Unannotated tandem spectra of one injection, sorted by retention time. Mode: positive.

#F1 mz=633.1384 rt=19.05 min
173.0793 12
177.7960 12
223.0627 13
224.0652 12
259.2175 11
289.0061 11
301.0600 11
349.1785 12
357.0669 14
371.1019 20
374.1043 22
411.1818 12
419.2874 13
433.0744 13
435.8748 11
447.1103 19
563.4644 40
565.4581 16
566.5335 12
600.8492 12
631.4319 100
631.4835 22

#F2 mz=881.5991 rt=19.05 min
135.1170 19
138.0222 20
151.9374 15
205.9682 22
217.1016 100
218.1185 22
233.1774 18
250.9022 17
337.1331 16
341.1066 16
401.2215 16
447.3392 16
455.3102 22
456.3211 17
471.3970 18
604.4161 15
605.4049 16
614.4001 16
662.8748 18
712.1855 16
879.4451 16
880.0236 17

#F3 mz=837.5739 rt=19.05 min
171.1436 28
173.0815 100
174.0810 65
187.1163 32
210.9916 41
227.0334 26
232.9830 36
247.8377 26
301.1325 25
321.9626 29
409.1864 24
409.2911 25
435.2227 26
549.0658 25
564.4482 40
641.0277 23
730.4188 25
778.8840 28
795.0369 29
833.6277 32
834.5967 34
834.6407 37

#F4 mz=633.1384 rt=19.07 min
175.1283 10
186.1213 10
239.1635 11
267.0274 11
280.9425 12
281.0559 10
285.0072 10
286.0397 12
356.0748 14
357.0646 12
373.0981 13
374.0968 17
433.8372 12
447.1195 14
448.1144 10
561.1271 10
563.4662 52
564.4538 12
565.4594 13
631.1741 11
631.4381 100
631.4954 21

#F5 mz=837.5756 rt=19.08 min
155.1089 20
171.1441 23
173.0767 100
173.1427 23
174.0807 27
175.0914 21
211.0872 20
239.1266 19
296.0837 21
299.1982 18
301.0844 19
356.2999 23
376.1775 18
426.8798 21
460.2841 20
557.4039 21
563.4652 37
587.4692 20
775.7270 23
814.3240 21
834.6062 27
835.7374 26

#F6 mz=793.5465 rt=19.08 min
127.1430 72
160.1592 77
175.1388 70
217.1068 91
251.9565 72
271.0069 70
279.0873 83
302.7063 97
349.3011 74
367.8585 75
375.2824 77
376.3165 72
378.2882 75
423.2564 100
447.7859 88
583.4046 79
624.9540 83
640.3279 70
673.4375 72
725.7791 72
746.5591 77
750.5671 70

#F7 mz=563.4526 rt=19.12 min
70.0237 8
162.1273 9
173.0823 8
282.2851 10
309.3179 8
310.2947 8
341.1503 8
350.1909 9
361.9802 11
409.2710 10
416.0758 8
455.3162 8
475.2900 8
492.4034 8
495.5132 7
503.3372 8
520.7622 7
559.8640 8
560.3818 8
560.5565 8
561.3908 17
563.4603 100

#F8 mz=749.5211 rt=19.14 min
187.1084 4
217.1046 4
243.1664 5
311.8755 5
316.1431 5
331.2756 5
482.7221 5
541.6204 5
563.4581 4
569.5132 5
583.3568 4
605.5233 4
629.4205 6
657.4089 5
693.3527 7
708.3300 5
709.3790 100
710.3817 54
711.3810 61
712.3723 15
713.3732 9
745.5820 6

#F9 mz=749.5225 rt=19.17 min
175.1391 4
210.9973 4
308.2798 4
309.1401 4
319.2282 5
353.2226 4
455.3012 5
501.7944 4
515.2773 4
563.4720 5
655.0283 5
693.3522 8
695.3345 4
709.3782 100
710.3829 56
711.3809 68
711.9978 5
712.3805 13
712.5030 4
727.7010 4
746.5750 6
747.5977 4

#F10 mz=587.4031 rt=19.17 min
151.1487 39
173.0729 100
208.1252 58
225.8957 45
265.9685 45
280.2294 39
299.2089 44
314.2599 45
333.8021 41
336.2539 40
342.2883 46
423.1996 49
429.2689 44
450.8791 42
482.3640 41
538.3370 40
547.9296 55
552.9542 52
567.3450 41
584.4380 45
584.8797 40
585.3803 51

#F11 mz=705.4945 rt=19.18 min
110.1065 78
111.1133 83
119.1269 96
122.1481 87
152.1046 72
162.9120 72
190.1596 76
232.9804 85
271.1842 100
327.1841 80
349.2016 96
357.1462 78
367.3820 74
389.3078 94
405.1429 87
441.2987 94
447.3023 91
550.9154 74
563.4736 82
701.5907 82
702.8903 91
703.4749 93

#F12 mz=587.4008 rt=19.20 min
129.9844 59
143.8800 54
157.0842 56
173.0746 100
178.0829 44
179.1869 48
246.7394 55
291.0741 49
371.1606 54
380.1915 65
390.9704 51
419.2491 48
424.9084 74
446.7716 54
469.3126 61
480.2719 45
543.4470 45
553.7496 48
579.1867 51
580.5095 46
584.4726 79
585.3881 50

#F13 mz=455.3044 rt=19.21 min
124.1289 49
173.1242 46
220.1172 46
273.0288 46
282.3117 43
289.0568 42
320.0617 47
344.2974 42
356.8972 47
371.1639 86
386.2185 55
411.4562 52
415.0103 45
434.9734 42
438.4174 53
440.7347 44
444.8341 52
445.2283 51
447.6633 100
453.1504 48
453.2547 82
453.7824 46

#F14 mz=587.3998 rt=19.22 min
149.1266 36
173.0773 100
206.1310 62
217.1066 55
312.9832 43
343.9466 36
369.3753 38
422.3270 41
425.0227 36
429.3710 40
445.3291 43
455.3127 39
456.3040 36
471.4142 42
475.4287 37
494.3264 37
502.4667 36
503.9714 36
544.9506 51
584.4814 37
585.3949 54
585.5330 51

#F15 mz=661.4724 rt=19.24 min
78.0829 35
141.0504 38
191.1724 45
217.1028 63
233.1774 39
244.1727 37
257.9692 36
265.9680 39
272.0529 46
287.2560 38
302.7096 41
340.6546 36
351.1525 43
379.7216 36
385.2647 43
495.2679 100
529.1302 39
568.3541 44
603.3498 37
642.2881 43
658.4741 47
659.6081 36

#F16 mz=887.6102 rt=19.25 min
135.1101 9
148.9809 9
173.0863 12
293.1216 9
315.1632 10
347.1730 11
365.1985 10
427.2332 9
455.3106 100
456.3096 28
457.3127 10
490.9337 11
563.4670 9
564.4667 10
658.5670 12
747.7228 9
767.5051 9
777.5624 9
883.5048 9
883.6932 15
883.8356 10
885.8167 9

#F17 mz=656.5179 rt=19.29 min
77.8720 55
115.0733 53
133.0926 81
173.1268 79
174.1235 73
186.1239 61
188.8683 52
197.1021 55
215.1433 100
217.0979 69
246.0268 55
291.2029 55
317.1841 55
376.0151 59
447.2635 55
484.3759 55
572.1756 56
598.3977 73
622.4384 69
638.9935 53
639.5066 73
656.5274 89

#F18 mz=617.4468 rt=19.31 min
175.1369 42
217.1037 43
233.0529 46
282.1948 42
282.9911 48
337.7038 43
355.9804 44
361.9613 44
372.3806 63
390.1007 44
455.3032 43
479.5432 47
487.1265 43
487.3329 42
525.6701 60
537.0898 47
571.5045 44
576.0529 43
602.5923 45
613.4286 57
615.4869 100
615.5297 86

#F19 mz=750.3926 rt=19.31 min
137.1374 5
173.0823 5
201.1944 5
214.9652 5
270.1849 5
301.2914 5
322.1233 4
334.3835 4
384.0507 4
469.3337 5
521.5165 4
653.3153 7
682.4700 4
693.3533 10
694.3575 6
695.3301 5
709.3801 100
709.7769 5
710.3826 64
711.3795 60
712.3824 20
712.5574 6

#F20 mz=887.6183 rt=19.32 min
141.9928 12
208.8203 11
218.8051 11
244.1580 10
255.9560 11
265.9615 11
275.0453 10
301.2327 12
315.0996 11
348.0748 10
359.3984 11
403.1335 10
448.4091 13
455.3119 100
456.3109 33
457.3212 16
469.2846 12
481.7862 12
617.4925 10
676.5242 10
883.7609 21
883.8362 14

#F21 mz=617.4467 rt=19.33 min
136.1114 39
140.9157 37
178.1199 40
206.1482 41
217.1037 53
229.0201 41
286.0260 41
348.2530 40
477.8927 39
478.4193 37
479.3209 39
491.8249 37
498.2550 38
507.2789 49
544.6626 37
552.1716 37
571.1904 40
573.2329 37
603.3840 44
613.9068 38
615.4184 59
615.4857 100

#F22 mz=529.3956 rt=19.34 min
148.8570 47
151.1093 42
173.0744 64
217.1002 44
218.0373 42
279.1736 42
288.9620 42
384.7531 37
387.2597 41
393.2835 37
395.0617 36
413.1942 37
436.3237 41
451.9776 50
472.9107 42
487.3680 41
489.0524 46
510.0216 37
526.2936 60
527.2958 41
527.3470 100
527.4044 65

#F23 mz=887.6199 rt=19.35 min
266.9687 8
302.1349 8
327.7885 8
331.2462 10
348.9963 8
350.9175 8
386.3280 8
442.3018 8
446.4388 9
454.9997 8
455.3102 100
456.3105 28
457.3241 22
469.3307 13
471.2716 8
590.3571 8
630.5137 9
710.6034 9
866.6304 8
883.7398 10
883.8215 8
887.6331 12

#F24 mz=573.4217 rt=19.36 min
146.1135 63
169.8973 56
170.0582 55
173.0735 62
221.1135 61
262.2547 55
272.1646 87
310.1902 55
332.9692 57
333.1945 57
360.2668 57
389.3110 55
401.0502 61
405.8757 60
447.7435 66
462.2203 55
519.3506 62
529.7990 56
553.9551 56
557.4460 61
571.3934 66
571.4570 100

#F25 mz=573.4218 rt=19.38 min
146.1135 68
170.0400 71
173.0535 54
184.8850 57
192.9411 58
203.1387 77
243.2158 75
282.2683 68
375.2822 62
375.9418 55
414.2674 100
421.2439 54
442.6787 63
465.4609 68
476.3190 68
478.3672 63
540.3652 71
566.9457 55
570.3151 80
570.3917 75
570.4677 62
571.4767 72

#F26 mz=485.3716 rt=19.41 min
97.0080 49
99.0832 45
153.0213 48
167.0683 49
178.9709 74
221.1312 52
255.2336 48
310.9057 51
312.7298 48
327.2338 48
329.1990 55
335.8299 60
395.2635 48
405.1300 60
441.2951 100
442.3075 47
472.8674 70
482.2521 58
482.2930 88
483.0889 55
483.2964 48
483.3353 48

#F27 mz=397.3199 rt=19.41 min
107.9676 80
151.8417 75
173.0797 63
181.9414 100
182.9550 80
199.1415 71
199.9147 88
226.2064 82
227.9520 80
248.9356 77
261.1212 77
316.1639 91
325.2709 75
337.1407 75
337.1991 70
338.3368 66
347.2991 68
357.1378 55
357.3110 73
369.1764 89
379.3051 77
395.2152 84

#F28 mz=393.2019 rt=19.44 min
136.1347 50
149.0198 91
153.0533 51
184.8661 58
203.0253 51
211.0872 68
267.0208 61
269.0999 53
299.3152 64
309.1920 51
317.3014 53
390.2817 58
390.3368 57
390.3722 51
391.0056 54
391.2054 100
391.2795 51

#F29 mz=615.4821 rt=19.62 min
133.1164 6
150.1299 7
217.1077 10
233.0804 6
288.7154 7
328.9588 6
329.2393 100
330.2443 32
331.2554 19
373.2148 6
459.4775 6
497.3496 8
501.7225 8
533.8984 7
547.3933 6
597.6779 8
598.8025 6
599.4163 7
611.9119 7
612.4241 6
613.5026 6
613.5490 7

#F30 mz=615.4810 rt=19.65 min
88.1064 7
140.0641 6
175.1231 6
200.0106 7
201.1974 6
206.1341 8
217.1039 6
266.2442 7
280.3524 6
293.8549 6
303.2260 7
328.9466 6
329.2422 100
330.2453 42
331.2570 6
339.2860 6
456.3470 8
506.3429 6
556.4224 6
612.4437 6
613.3360 15
613.4589 12

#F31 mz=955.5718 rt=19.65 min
167.0813 42
231.1579 63
322.1950 46
329.2303 49
401.2258 46
463.3038 42
515.3625 56
520.3403 45
529.2589 42
573.5290 70
615.4915 41
668.6118 42
671.4918 41
756.4679 47
782.8614 49
866.8715 50
951.8059 66
951.9047 56
952.7281 64
952.8716 100
953.6905 70
953.8626 50

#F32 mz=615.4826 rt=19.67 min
124.0847 6
218.1157 7
220.0996 6
249.1336 6
323.3070 7
329.2436 100
330.1389 6
330.2452 20
347.2437 5
386.1953 6
435.2644 6
465.2207 7
489.0835 6
520.3265 6
557.5089 7
596.5736 6
599.5038 6
612.3519 6
612.3933 7
612.9164 7
613.4092 8
613.5452 8

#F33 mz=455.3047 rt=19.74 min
52.9791 12
129.9865 10
175.0150 12
189.0176 16
214.1431 12
214.9623 13
216.0873 11
217.0979 10
263.2484 11
298.0595 14
368.1523 12
394.9827 10
413.2637 100
414.2690 74
415.3170 12
431.3241 14
436.3736 11
439.4155 12
452.2697 12
452.4940 12
452.8074 11
453.2951 14

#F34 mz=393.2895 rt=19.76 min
107.9698 65
111.0104 38
142.8504 29
149.0206 100
158.9675 33
167.0371 77
221.1847 38
250.8803 29
256.1091 29
257.9023 35
281.1701 30
285.7635 31
320.0087 33
329.2290 75
330.7287 34
330.9423 30
346.1468 32
372.0698 42
377.1780 29
385.9334 29
391.1632 39
391.2760 46

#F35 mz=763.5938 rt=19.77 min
158.9625 5
192.1873 4
195.0065 4
219.0939 4
226.9506 6
245.7586 4
281.0627 5
281.1728 4
293.2036 5
347.2586 4
362.9294 4
390.2269 4
393.2954 100
393.9434 4
394.2994 18
395.2921 11
396.3370 4
408.9050 4
424.2316 4
489.8763 4
540.3147 4
552.9348 4

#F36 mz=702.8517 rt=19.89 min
158.9637 14
164.9221 10
174.0081 10
177.1280 10
210.9948 10
226.9501 100
240.8874 9
293.1731 10
294.9424 10
327.2739 11
362.9266 15
430.9142 60
431.9205 13
498.9106 14
555.0665 11
563.4574 10
566.8851 15
573.1765 9
687.4142 9
699.6428 18
699.9956 17
700.4872 13

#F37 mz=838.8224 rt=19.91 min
158.9679 23
174.0818 8
195.0650 7
226.9514 100
254.9194 7
294.9377 11
326.1049 8
362.9225 18
365.9375 7
430.9136 15
441.2919 7
498.9096 8
501.9727 7
566.2930 8
566.8813 10
634.8687 16
694.8816 7
702.8599 12
709.1942 7
745.4292 7
796.8466 7
836.5790 7

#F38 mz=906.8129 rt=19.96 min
158.9610 22
172.0572 7
226.9505 100
234.9220 7
254.2677 9
294.8858 7
294.9346 25
353.0570 7
357.2091 7
362.9264 29
363.9128 8
397.2284 10
430.9221 12
465.2054 7
498.8892 16
566.8958 16
608.9307 7
624.7639 7
634.8730 17
702.8624 26
721.8528 7
770.8456 23

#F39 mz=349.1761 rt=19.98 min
158.9624 87
179.1734 98
201.0308 100
226.9046 75
313.7691 72
315.1704 100
346.9551 89
347.1731 72

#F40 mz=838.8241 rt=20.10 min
158.9625 23
209.2514 6
226.9495 100
294.9342 12
323.0627 5
352.8882 5
362.9253 25
366.9113 5
430.8231 6
430.9140 40
431.9247 8
472.9052 6
483.1971 6
490.2845 6
498.8987 10
499.8901 6
566.8860 30
589.7997 6
634.8699 16
702.8637 23
704.7775 6
770.8583 13

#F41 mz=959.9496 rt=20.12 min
114.0314 90
226.9456 90
242.9236 82
265.9710 71
278.1235 82
369.0500 100
746.6776 90
768.8945 73
777.8670 90
795.6873 82
795.8445 73
810.1818 73
830.6193 92
844.5245 80
850.5623 75
874.6226 75
875.6825 80
893.2093 84
947.1133 84

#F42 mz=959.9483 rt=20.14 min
226.9448 76
271.0887 93
342.0520 78
565.3687 84
736.3804 87
769.1382 87
775.9871 96
805.6228 93
863.7209 98
872.1412 100
883.7061 78
900.5837 84
902.6994 93
918.5678 84
957.9796 80
958.0551 93

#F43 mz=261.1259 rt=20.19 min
119.0138 51
121.9390 63
127.8847 54
134.9413 65
158.9549 53
160.9536 55
162.0108 66
163.8859 61
185.8552 53
197.9469 57
208.0014 53
213.9219 57
222.8751 54
224.8585 63
228.9480 61
230.9036 66
231.8846 57
231.9210 58
232.9223 100
235.9704 73
245.9457 86
259.1119 61

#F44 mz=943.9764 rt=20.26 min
214.9177 100
273.9606 47
275.9904 53
346.8618 49
409.8151 50
562.2546 61
787.2000 39
894.6331 48
914.8683 42
923.0923 57

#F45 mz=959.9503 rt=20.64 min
204.0901 83
657.9797 68
721.5594 100
844.0396 78
850.5806 81
907.5917 80
914.7111 67
922.0095 65
940.9988 68
951.3885 89
957.9797 70

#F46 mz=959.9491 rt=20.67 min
674.2945 92
775.5599 100
798.4019 77
820.1041 96
829.5073 85
830.1724 96
839.1716 73
852.4678 79
880.6611 75
888.4395 83
915.3972 83
939.7289 79
958.0177 92

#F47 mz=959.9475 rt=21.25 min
802.6204 100
820.0477 97
911.1873 97
941.4632 97
958.0094 86

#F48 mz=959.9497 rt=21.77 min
859.5267 93
869.2641 82
899.3483 80
908.5640 82
921.9860 91
946.6190 100
957.9805 93

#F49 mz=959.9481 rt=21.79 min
733.6559 9
786.1339 6
826.6445 8
837.7030 6
842.8148 6
848.3653 5
849.9305 5
853.5793 5
856.0991 6
888.6127 7
958.0123 4
959.9602 100

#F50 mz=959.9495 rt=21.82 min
107.9635 9
657.2449 5
684.4110 5
785.2462 6
824.1394 6
827.6057 10
837.8350 6
846.5569 6
883.2506 6
890.9513 5
925.7242 6
958.0013 7
959.9630 100

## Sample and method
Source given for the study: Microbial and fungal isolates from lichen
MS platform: maXis
Preparation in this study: Agar plugs extracted with 4:1 ethyl acetate-methanol plus 0.1% TFA, sonicated, dried, resuspended in acetonitrile; UHPLC Kinetex C18 with water/acetonitrile formic acid gradient, maXis Q-TOF, ESI positive, data-dependent MS/MS.
Study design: Microbial isolates (bacteria, fungi, cyanobacteria) were cultured from a Peltigera hymenina lichen on different agar media and extracted for LC-MS/MS. The data were co-networked with lichen scrape spectra to assign molecules to producer microbes.
Sample: material: agar culture extract
Dataset: Lichen isolates
